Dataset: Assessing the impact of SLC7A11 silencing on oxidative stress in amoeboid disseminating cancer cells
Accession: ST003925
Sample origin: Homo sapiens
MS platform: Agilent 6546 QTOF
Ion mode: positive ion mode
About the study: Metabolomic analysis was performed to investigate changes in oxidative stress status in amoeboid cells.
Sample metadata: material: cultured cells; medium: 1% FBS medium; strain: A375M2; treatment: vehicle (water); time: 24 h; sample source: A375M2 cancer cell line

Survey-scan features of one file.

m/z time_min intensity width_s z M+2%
251.101 10.22 8.8e3 4 - -
138.091 10.22 8.8e3 4 - -
455.080 10.22 8.8e3 4 - -
669.000 10.22 8.1e3 4 - -
325.122 10.22 8.1e3 5 - -
509.006 10.22 7.1e3 5 - -
374.914 10.22 6.8e3 38 - -
341.100 10.22 6.7e3 4 - -
309.104 10.22 6.6e3 4 - -
499.055 10.22 6.3e3 5 - -
363.082 10.22 6.0e3 4 - -
891.494 10.22 5.8e3 6 - -
690.982 10.22 5.5e3 5 - -
779.516 10.24 1.4e4 9 - -
457.230 10.24 1.3e4 11 - -
779.424 10.24 1.2e4 9 - -
952.398 10.24 9.7e3 4 3 -
952.407 10.24 8.6e3 13 3 -
954.955 10.24 8.3e3 7 - -
406.277 10.24 8.1e3 4 - -
741.383 10.24 7.5e3 5 - -
382.186 10.24 7.1e3 4 - -
1071.463 10.24 6.9e3 10 - -
952.753 10.24 6.5e3 7 - -
857.969 10.24 5.9e3 4 - -
714.565 10.24 5.7e3 9 3 -
857.366 10.25 1.8e4 9 - -
857.568 10.25 1.8e4 8 - -
779.606 10.25 1.7e4 8 - -
347.166 10.25 1.7e4 5 - -
857.467 10.25 1.6e4 10 - -
952.517 10.25 1.3e4 7 - -
1071.577 10.25 1.2e4 6 - -
779.790 10.25 1.2e4 8 - -
779.880 10.25 8.3e3 10 - -
857.167 10.25 8.3e3 6 2 -
1071.701 10.25 8.2e3 8 - -
1224.520 10.25 8.2e3 6 - -
743.428 10.25 8.1e3 11 1 -
952.296 10.25 7.5e3 11 3 -
